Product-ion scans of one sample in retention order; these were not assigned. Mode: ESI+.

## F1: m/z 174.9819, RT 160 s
174.9801 33
158.9721 14
158.9672 6
158.9567 16
156.9667 32
154.9510 16
151.9700 14
148.9500 14
140.9635 15
139.9750 18
138.9620 100
137.0679 14
135.9307 14
124.9755 17
122.9522 24
120.9588 14
116.9383 13

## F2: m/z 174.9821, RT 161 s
174.9803 35
172.9893 31
170.9690 51
158.9582 21
156.9884 41
156.9698 71
138.9614 100
133.9838 45
130.0708 20
125.0066 30
122.9576 45
120.9562 28
116.9869 37
106.9997 37

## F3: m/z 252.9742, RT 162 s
235.9703 29
234.9617 76
230.0965 33
217.9485 26
216.9398 93
208.8742 20
200.9416 30
198.9375 100
198.8852 36
196.9530 19
194.9247 28
182.9861 43
180.9225 34
178.9244 35
168.9322 27
165.0636 28
156.9869 39
155.9213 35
152.9556 31
134.9462 22
133.9953 55
120.9345 30

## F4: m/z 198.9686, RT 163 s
177.0629 33
174.9801 38
173.0469 32
170.9664 42
169.0796 48
166.9640 37
158.9754 100
156.9681 39
154.1666 24
152.9679 30
147.0540 31
140.9682 34
139.9562 37
138.9774 41
138.9569 91
123.9562 38
122.9588 26
120.9695 46
120.9494 53
116.9878 51
116.9395 71
110.0184 24

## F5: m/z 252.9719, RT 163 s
235.9654 26
234.9651 73
218.9636 26
218.9420 24
216.9629 29
216.9398 24
203.9585 25
199.9322 27
198.9311 100
197.9459 30
184.9813 27
180.9322 29
173.1045 24
170.9898 27
166.9665 30
164.9256 39
162.9911 35
150.9755 27
149.9403 37
143.0960 24
140.9706 33
125.1090 29

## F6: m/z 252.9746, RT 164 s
238.9048 27
236.9644 35
235.9709 32
235.9503 30
234.9645 100
218.9439 41
217.9459 27
216.9500 61
208.9519 36
201.9255 33
199.9382 40
198.9400 74
193.8979 38
191.9295 31
183.9270 44
178.9218 27
158.9934 40
158.9356 32
136.9817 28
120.9629 27
118.0040 28
116.9362 38

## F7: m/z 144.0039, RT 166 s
133.9861 34
116.9792 17
116.9426 43
107.0656 35
94.1067 100

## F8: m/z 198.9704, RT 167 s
194.9970 37
181.9161 25
176.9828 33
175.9919 35
174.9814 32
168.9761 25
158.9682 39
157.9734 72
156.9894 37
156.9685 84
148.9524 36
140.9681 28
139.9703 31
138.9543 57
120.9597 100
119.0876 25
116.9349 35
114.9686 31
113.0072 28
106.9997 59
87.9435 32
48.0153 33

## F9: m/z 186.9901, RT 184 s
185.0598 33
176.9967 31
170.9768 23
166.9794 34
158.9808 26
150.9828 24
146.9864 35
144.9927 29
138.9722 56
128.9676 35
126.9731 45
121.9588 19
120.9589 100
119.0637 17
118.9724 33
116.9741 69
116.9319 33
114.9601 40
105.9440 40
104.9609 21
100.9581 63
98.9636 55

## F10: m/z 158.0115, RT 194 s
152.9630 28
134.9521 29
128.9744 37
120.9438 45
117.0632 40
116.9362 50
115.9782 100
106.9699 36
101.9545 35
91.0617 54

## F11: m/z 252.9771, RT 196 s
245.9395 12
235.9728 24
235.1663 10
234.9644 31
233.9743 34
218.9548 29
216.9523 100
209.9428 29
201.8831 24
198.9349 27
198.9297 31
195.9320 19
193.9201 28
179.9776 40
168.9347 26
165.9163 28
164.9102 16
156.9779 34
141.9672 28
131.9640 32
115.0583 22
110.0748 30

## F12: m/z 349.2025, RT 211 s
349.2023 100
347.1812 14
320.9511 19
294.8992 13
283.1295 13
270.8764 16
268.0991 20
267.0344 13
261.1797 15
236.9185 14
231.9055 16
216.9977 20
212.9268 15
209.0699 12
207.8830 13
199.0761 23
197.0313 17
188.0475 16
171.1304 14
166.9563 13
155.0725 18
140.0857 18

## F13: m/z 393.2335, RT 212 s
393.2319 100
391.2242 17
383.9024 13
352.4284 15
334.8119 14
319.1565 17
314.0495 16
313.1295 15
305.1123 26
303.0610 20
295.1130 12
270.9255 24
245.1130 15
229.0922 25
227.1111 24
178.1293 25
170.9664 21
167.1080 29
150.0305 21
149.0328 73
116.0747 20
78.9608 18

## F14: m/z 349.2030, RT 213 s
349.2034 100
328.9053 12
305.3001 9
305.1784 9
286.9503 11
280.9133 10
276.9144 8
274.9240 9
271.9487 8
268.9079 14
268.8720 8
254.1730 9
252.9718 9
228.1773 10
216.8951 8
216.0751 9
212.1491 9
206.8941 11
201.1033 8
192.0647 9
190.9574 8
136.0770 9

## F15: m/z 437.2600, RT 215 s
437.2585 100
421.2283 46
409.3843 38
374.0644 36
351.1330 31
349.1702 37
347.2059 29
341.2746 38
337.8819 48
332.8880 35
328.8620 34
324.0143 35
314.0389 44
289.0919 43
289.0580 39
282.8750 39
279.8734 38
263.1359 30
205.1384 35
190.0700 38
173.9882 34
136.0770 29

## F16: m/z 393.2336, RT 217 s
393.2318 100
391.1905 5
377.9239 6
359.9125 6
309.0362 6
305.2514 6
301.8944 6
298.9103 6
288.9159 7
258.9360 6
205.1399 7
204.9005 7
186.0983 5
164.9332 8
163.0344 8
157.0518 5
151.1541 6
150.0476 6
149.0312 17
140.1470 5
136.0677 5
112.0339 9

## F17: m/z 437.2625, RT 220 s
437.2604 100
435.3028 10
421.1221 9
374.1414 13
353.8386 11
345.8642 15
332.1694 10
331.2377 9
330.2242 13
328.9161 9
324.8533 10
323.2409 10
317.3278 10
305.1853 14
292.3601 12
253.1441 11
247.0395 12
243.1072 15
225.9009 13
162.0827 10
143.0103 12
126.0637 13

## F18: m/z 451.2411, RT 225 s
435.1823 70
433.8878 61
413.8911 69
409.2313 76
394.2316 83
394.1487 67
393.2288 70
378.8996 67
372.3763 89
371.8925 65
367.1138 72
355.8971 67
339.9449 78
337.4174 63
306.8462 98
285.0988 67
253.1681 59
232.0905 100
232.0329 67
199.0958 69
147.0854 70
137.1308 76

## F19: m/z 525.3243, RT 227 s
525.3210 100
503.1393 13
451.3067 14
438.2312 16
435.2488 14
431.3583 15
429.0670 17
427.3495 12
390.3092 13
376.0998 12
352.9032 15
333.8947 14
326.9049 16
325.8477 17
321.1401 13
291.8736 21
282.7846 13
242.9272 12
231.1484 20
195.1166 16
188.9658 18
109.0851 17

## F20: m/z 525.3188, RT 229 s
525.3204 100
523.3167 9
503.1795 8
435.3568 15
431.0235 12
413.2896 8
412.8753 11
383.0371 8
372.8520 8
342.8981 8
310.8549 8
309.1552 10
303.3383 8
288.9091 8
261.1411 14
257.0977 9
222.9787 13
197.0229 9
195.1249 10
191.0399 9
185.0733 12
178.0575 8

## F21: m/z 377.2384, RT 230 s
377.2351 100
375.1855 17
364.8938 17
359.2690 14
356.8928 19
340.8776 17
336.0696 14
308.1481 12
303.9279 27
273.9875 21
272.1227 13
263.0164 13
260.9063 21
243.2034 21
243.1041 18
238.1241 16
232.9282 16
217.9517 18
187.1152 19
165.1020 17
132.0075 17
115.0562 13

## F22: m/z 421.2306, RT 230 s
421.2302 100
419.1801 8
389.2521 12
375.2240 13
372.9027 15
368.9084 8
366.9803 13
355.2327 8
349.1293 10
338.8851 12
338.1197 15
316.8777 11
310.1639 21
304.9072 15
281.1402 8
249.9166 9
241.9820 13
238.1486 14
204.9148 12
178.1000 19
177.1053 13
167.1158 14

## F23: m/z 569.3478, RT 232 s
569.3505 100
567.2965 18
536.8354 17
491.0599 16
470.2978 18
430.8500 22
413.2889 16
412.0668 13
411.0452 19
407.0598 17
388.8163 13
387.1540 16
372.8412 26
370.2438 15
359.9451 13
359.3298 15
358.9074 17
349.2000 13
341.2930 15
327.0669 14
265.9881 19
139.0675 18

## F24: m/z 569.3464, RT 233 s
569.3489 100
567.3828 17
567.2776 18
494.9933 21
488.9450 20
472.8437 18
458.4853 26
456.8757 24
447.0082 17
442.0605 20
441.0190 18
412.3335 17
405.1706 20
371.0601 17
367.2244 17
362.9459 21
314.2224 20
308.7983 25
266.0693 16
215.1019 19
187.1125 23
110.0769 20

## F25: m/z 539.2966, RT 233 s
537.3298 81
498.5290 56
481.3430 75
477.0513 54
454.2460 53
451.5055 68
448.7985 58
440.8602 58
436.2376 63
435.8844 63
421.8332 71
417.8405 58
410.8604 54
408.0644 59
345.1982 61
341.8632 76
338.9144 100
298.0575 69
221.0273 54
165.8599 81
163.1640 80
139.0793 63

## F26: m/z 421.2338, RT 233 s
421.2283 100
419.2486 68
408.8650 37
407.8007 38
369.0193 42
355.2703 48
354.9290 50
351.1069 42
340.9034 49
336.9020 49
306.8950 53
299.9402 49
296.9041 58
295.1985 48
275.0033 64
273.1415 36
241.1114 43
216.0809 53
187.0907 38
182.0719 68
127.1028 52
126.0972 36

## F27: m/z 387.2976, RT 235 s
359.8922 19
354.8990 19
348.3450 20
325.2767 21
314.8896 17
314.8648 19
304.8551 20
303.9418 17
300.9165 26
289.9318 20
287.8580 26
271.8896 22
253.8812 28
223.1065 21
217.9193 24
206.1545 33
205.1434 100
180.1406 25
178.1307 33
149.0253 19
109.1080 22
69.0158 24

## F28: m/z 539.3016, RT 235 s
539.2977 100
537.3173 59
479.2780 38
471.8530 27
463.8754 38
454.9717 28
452.8218 37
450.1827 38
436.1795 38
418.8297 33
409.1427 32
399.2110 40
392.8615 30
392.2502 40
384.9015 32
376.8683 30
357.2238 33
355.8595 30
346.0789 36
341.8779 31
335.1944 28
120.0889 34

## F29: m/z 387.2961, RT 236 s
359.8847 29
330.3978 25
310.8829 19
307.1392 17
282.9051 18
257.8706 22
239.0987 21
234.9221 22
225.0909 29
218.9254 18
206.1370 40
205.1827 32
205.1433 100
202.0952 19
197.9488 19
194.9303 23
185.1302 20
178.1277 32
167.1106 19
138.0414 29
131.0943 23
56.0362 19

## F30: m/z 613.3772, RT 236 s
613.3860 100
611.2971 15
602.9108 11
570.1493 12
554.8452 16
540.8968 22
535.1857 22
531.1229 11
531.0128 14
521.8200 25
521.4291 18
516.8396 11
500.9228 15
483.7391 13
482.7983 18
442.1819 21
423.0614 13
422.0458 11
421.8863 16
405.0264 15
382.9437 13
155.0923 17

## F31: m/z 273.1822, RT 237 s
273.1843 25
258.1839 33
244.9510 39
239.0741 55
234.9624 63
225.1686 45
224.0172 37
216.9508 28
210.9708 40
203.1038 27
199.9505 27
199.1463 33
198.9383 57
198.1370 33
185.1333 100
184.1179 91
184.0971 38
174.9215 29
172.1213 32
166.0907 44
141.0698 29
134.9509 27

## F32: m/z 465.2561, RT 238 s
463.2840 83
463.2564 66
432.2021 64
422.8803 63
388.9027 66
368.8970 57
332.8663 50
326.1928 50
317.0194 51
313.2211 69
296.1295 70
239.1418 50
232.0420 51
212.1404 50
210.8754 76
205.1456 100
185.1167 60
145.1126 59
142.0882 59
123.1266 57
118.0949 64
91.0598 64

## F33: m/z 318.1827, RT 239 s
316.1765 78
310.1534 58
307.9490 55
294.9558 61
281.0334 63
266.0498 63
258.0560 58
240.8532 54
230.9366 62
218.9195 51
206.1413 71
205.1413 100
201.0158 59
198.0496 51
197.1766 51
172.1344 66
170.9690 79
159.0988 66
156.1402 51
134.0806 50
111.1235 53
102.0711 58

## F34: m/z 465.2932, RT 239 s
465.2943 100
463.2717 14
423.2652 16
412.3074 15
383.0177 12
378.1794 12
374.6575 14
370.8914 14
363.0049 18
360.8180 14
319.2560 16
299.9091 17
294.1359 14
284.1787 14
267.1808 16
262.1366 17
213.1708 15
211.1559 14
209.1476 16
183.0400 15
170.0697 14
45.9067 15

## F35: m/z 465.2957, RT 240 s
465.2937 100
463.2666 19
447.1808 15
442.2488 14
436.1379 13
380.1871 16
353.2735 14
346.2345 13
344.9727 15
339.8164 12
337.2492 15
331.2051 14
319.2596 15
286.2123 15
262.1521 15
260.1096 20
224.9238 12
218.1163 16
217.8694 13
202.0641 19
176.1134 14
132.0692 17

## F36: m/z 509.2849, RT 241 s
509.2866 100
507.3196 19
506.3814 19
494.2673 21
475.3443 25
469.8792 18
466.9499 23
451.9455 22
444.2016 19
432.1028 30
408.1529 17
379.4190 24
376.8413 17
364.9280 25
342.0841 23
321.6826 24
321.1330 19
288.1417 17
201.1372 19
199.1913 21
137.1005 18
134.0714 23

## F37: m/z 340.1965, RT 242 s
340.1967 100
334.9576 44
314.9108 57
311.1322 55
298.6798 73
295.0823 48
294.9353 43
293.0514 58
284.1452 51
281.9250 66
258.9168 42
254.9035 69
253.9447 56
253.9034 49
230.9457 70
198.9049 45
193.2084 71
185.1302 51
173.0836 62
163.0420 43
157.0144 82
146.1214 45

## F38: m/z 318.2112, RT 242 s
301.8910 17
284.9712 20
277.9720 30
276.9078 19
275.0660 17
267.2329 19
263.9470 23
262.8615 19
262.1682 21
256.9126 23
252.9338 20
240.1216 26
222.9371 23
206.1459 19
205.1436 100
202.1236 21
202.0924 21
199.0031 18
178.1334 25
138.0343 17
133.0914 34
120.0867 19

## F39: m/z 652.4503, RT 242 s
633.0820 30
572.8187 41
565.8373 37
532.7848 41
529.0424 30
523.0393 37
452.8260 35
439.0650 34
427.9340 39
364.8368 53
353.2735 33
327.1857 45
305.7698 41
241.0694 42
210.1015 41
177.1200 100
175.1111 40
136.0723 49
135.0642 42
134.0921 42
133.0929 99
131.0784 45

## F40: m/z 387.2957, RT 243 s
347.9031 5
341.2305 5
332.8772 5
332.1440 5
295.2156 5
283.8735 5
226.1643 5
223.1541 6
208.8081 4
206.1416 12
205.1417 100
198.0692 6
181.0099 5
179.1375 6
178.1307 28
171.1461 4
155.0923 5
149.0326 6
125.1001 5
121.0790 6
95.0650 5
45.0210 5

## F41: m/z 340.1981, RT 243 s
325.8406 100
323.1479 81
321.1651 73
317.1683 72
315.6919 73
297.0721 59
280.8833 83
274.9406 78
273.1086 77
269.9403 77
268.9569 59
264.9503 75
256.9190 73
240.9397 86
230.1267 67
222.9460 70
222.0138 73
218.0516 59
201.0186 61
183.0750 69
150.0598 58
133.0919 75

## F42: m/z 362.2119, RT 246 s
362.2112 76
360.1982 24
359.6922 27
332.9062 21
330.4015 23
316.9344 22
305.2201 21
294.1564 26
289.9386 30
280.9600 22
273.2073 21
258.9585 20
257.0115 22
247.0176 20
244.1076 20
183.1590 100
181.0929 20
177.1239 25
159.0712 23
156.1486 71
144.0840 26
122.0996 20

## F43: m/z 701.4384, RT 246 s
701.4344 100
678.3040 14
640.7676 12
636.4118 18
630.9004 16
619.2063 22
619.1568 13
617.1772 22
600.2161 15
594.8010 13
591.0690 19
508.8524 15
508.0490 14
448.9250 13
357.1975 12
331.8430 13
284.9107 13
261.1411 16
235.1602 19
222.1532 15
220.1936 14
205.1485 12

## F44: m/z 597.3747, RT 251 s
597.3803 100
595.4613 21
595.3848 27
512.0902 34
448.0904 21
432.7940 21
418.1986 27
417.3483 23
414.2921 20
411.0896 24
397.7965 24
367.2626 21
353.1350 22
326.2467 19
312.9464 18
301.1444 21
285.0249 21
282.1457 24
221.1131 25
218.9195 27
205.1342 21
136.0445 27

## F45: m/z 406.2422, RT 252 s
406.2433 100
404.3337 15
404.2857 12
403.7318 28
386.8525 12
376.1500 13
344.2928 12
339.1966 17
336.0039 12
328.0756 12
317.8847 17
299.0102 12
297.2471 16
282.0521 12
272.9836 12
261.1797 15
216.0897 13
177.1371 12
167.1261 14
161.1414 12
133.0950 14
124.0870 17

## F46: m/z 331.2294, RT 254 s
331.2313 100
329.2411 17
300.9165 21
285.9397 22
279.0882 18
267.9394 19
264.1022 20
262.9810 18
262.8874 16
243.8744 18
242.9273 18
215.0727 18
212.1027 17
212.0679 16
210.1015 27
208.1212 19
194.9303 18
189.0178 19
169.1029 17
155.0552 18
140.0740 18
109.1038 20

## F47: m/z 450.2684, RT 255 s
450.2695 100
447.7564 15
433.8920 18
424.1502 15
414.8757 17
395.9883 15
394.9592 19
394.9077 19
390.8284 16
382.8580 19
379.8883 19
374.9490 19
355.9159 16
354.0446 18
353.7862 16
350.8608 21
328.1333 17
236.9185 15
177.1239 34
175.1006 16
166.1000 20
102.0711 19

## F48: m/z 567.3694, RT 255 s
567.3659 100
565.4586 12
508.1432 14
503.4028 16
488.1312 12
455.3327 18
451.0911 16
448.3306 17
430.9492 19
426.9052 13
414.4177 19
402.3350 11
398.2691 16
397.8958 18
390.8835 18
381.0219 17
341.8706 16
308.0992 13
295.2738 17
286.1113 15
257.0881 17
233.8374 16

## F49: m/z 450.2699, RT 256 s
450.2683 100
447.7618 11
447.2659 13
419.0497 11
402.8902 11
396.8998 12
394.8603 10
365.8145 12
362.8435 10
356.0886 10
333.8766 11
330.7091 11
329.1472 11
321.9039 11
319.9214 11
314.0354 10
305.8742 11
205.1628 10
177.1239 15
171.1226 11
144.0810 11
124.0892 11

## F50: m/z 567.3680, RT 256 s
567.3623 100
565.2816 14
520.1618 13
518.3475 15
516.8984 14
505.2712 21
494.8472 13
491.8188 15
472.9865 15
472.8870 14
466.7392 12
466.4812 20
459.4533 12
454.9250 23
452.8260 13
446.8652 17
424.0723 10
417.8690 16
380.8394 15
325.1798 17
324.2186 22
155.1023 21

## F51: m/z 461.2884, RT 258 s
459.7734 75
458.2552 67
419.3758 72
414.0652 97
410.8959 73
378.3187 82
371.8925 88
368.4040 83
361.2037 85
353.1650 73
349.1851 87
329.8988 67
205.1400 78
204.1149 83
200.1053 73
195.1249 67
177.1215 77
166.1023 88
153.0762 75
145.0910 70
144.0848 100
136.0863 80

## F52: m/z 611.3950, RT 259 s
611.3917 100
609.3893 32
609.3155 24
583.5729 29
531.9995 29
524.8344 31
520.9656 35
502.8045 34
497.2410 26
478.8267 28
474.8671 33
462.8857 25
450.8840 33
427.1232 40
385.0030 36
373.1911 29
297.1202 31
233.0862 33
216.1161 25
211.1125 25
197.1263 40
117.0761 26

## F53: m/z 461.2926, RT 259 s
459.2656 54
446.8904 66
437.1320 100
391.3244 89
388.0200 84
384.6985 84
377.8969 61
377.1852 85
376.9688 54
368.2588 51
347.2203 64
335.2309 64
334.9758 66
315.1545 84
311.1252 54
282.1858 56
281.9485 59
273.1119 57
263.0520 51
238.1026 61
155.0998 84
133.0891 48

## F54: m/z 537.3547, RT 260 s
535.3190 74
481.2776 75
457.0204 51
453.4107 56
434.0703 56
427.1273 63
424.2363 53
420.8036 51
410.9282 75
403.2338 77
398.1658 61
397.0307 51
380.8860 65
359.2884 100
354.8915 63
327.0417 65
314.2188 60
293.0173 58
291.9621 54
207.1375 77
150.9780 70
104.0635 61

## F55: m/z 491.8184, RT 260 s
475.1447 80
471.8660 80
446.8988 71
432.6946 71
408.8690 71
395.4577 83
382.3480 69
363.3708 97
353.9210 75
351.0958 92
347.9996 100
328.9631 76
299.1203 75
293.1161 83
210.1217 76
199.1379 76
188.1103 76
180.0791 88
177.1292 68
174.0224 71
166.0954 86
133.0954 86

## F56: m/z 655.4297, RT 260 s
655.4302 100
653.2068 18
651.3564 18
641.7908 18
620.1725 22
595.7868 18
584.2944 26
559.3082 30
540.7903 20
532.0086 19
504.7613 18
484.9657 20
478.4653 31
446.7642 23
420.0935 27
418.8379 25
399.3820 19
389.7274 17
369.8304 18
310.9286 20
285.1493 18
133.0868 24

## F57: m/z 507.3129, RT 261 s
505.4099 82
505.3115 62
505.1325 61
478.2476 64
478.1997 79
446.7937 77
442.7806 68
430.8707 68
420.0568 88
393.2127 71
368.9046 59
344.0343 66
327.9278 61
304.8655 59
287.7634 57
264.1378 70
250.0457 57
247.1616 82
246.1175 88
193.1365 61
177.1292 68
100.0861 100

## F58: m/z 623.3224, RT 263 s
561.2974 80
559.2966 100
498.9824 72
470.8160 72
446.2469 73
446.1165 70
434.1989 75
425.2166 75
420.2363 70
414.1908 70
395.7388 88
345.1700 70
318.1652 70
292.9117 69
222.1028 100
207.8371 70
205.0757 73
188.0530 72
180.1032 70
142.1262 73
120.0758 98
119.0550 72

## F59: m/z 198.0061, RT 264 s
179.9857 19
176.9756 10
174.9870 100
172.9737 17
158.9819 36
157.9711 19
156.9718 92
150.9608 7
140.9733 30
138.9605 58
136.9854 27
122.9544 34
122.8948 44
121.1622 9
120.9586 24
106.9976 32
105.0772 20
70.9690 37
58.9074 35

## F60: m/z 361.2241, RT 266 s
359.4317 87
359.2626 72
344.1894 70
342.0546 92
338.9438 81
338.1417 85
321.3293 100
313.2317 75
308.9258 91
303.9175 79
298.1778 79
293.8800 77
283.1998 74
279.9900 70
277.0337 83
261.1315 79
212.9587 72
188.1049 77
187.0472 96
159.1214 74
124.0870 77
104.9956 75

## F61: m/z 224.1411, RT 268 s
195.1082 22
194.0948 27
176.9915 27
174.9952 32
167.0875 30
164.0908 30
151.0318 24
149.0350 24
148.9593 21
144.0619 22
138.9742 25
135.9539 25
134.9486 64
122.9875 33
122.9522 22
120.9622 100
120.0976 27
114.9559 21
111.0124 25
109.0664 28
101.9536 44
91.0636 35

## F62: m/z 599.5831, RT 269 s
599.5836 100
597.3756 61
596.3818 46
595.3739 43
570.4203 32
533.8880 33
522.3218 32
522.1429 37
487.4859 42
472.9346 44
465.2997 40
461.9440 33
461.4394 31
439.8787 31
438.4897 49
413.3810 36
410.8475 37
378.0710 39
343.0640 37
259.1187 37
233.0740 31
140.1494 36

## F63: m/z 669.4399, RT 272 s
667.3895 72
667.3329 62
618.7260 57
580.8066 68
561.8011 91
558.8658 57
557.0040 68
548.7950 57
516.9256 81
505.2354 55
501.9078 85
497.9070 74
488.3115 64
474.9539 100
469.8749 81
452.5000 75
434.8752 64
422.1521 72
418.2312 83
373.1911 72
333.1714 85
317.1789 77

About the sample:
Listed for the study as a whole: Acropora, Porites
Instrument: maXis
Preparation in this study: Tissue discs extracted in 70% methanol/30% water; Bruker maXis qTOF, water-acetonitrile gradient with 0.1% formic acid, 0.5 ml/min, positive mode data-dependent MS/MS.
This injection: method: maXis qTOF positive mode; setting: Starbuck island; transect sample: A; extract: 70% methanol; material: coral or algae tissue disc
Dataset: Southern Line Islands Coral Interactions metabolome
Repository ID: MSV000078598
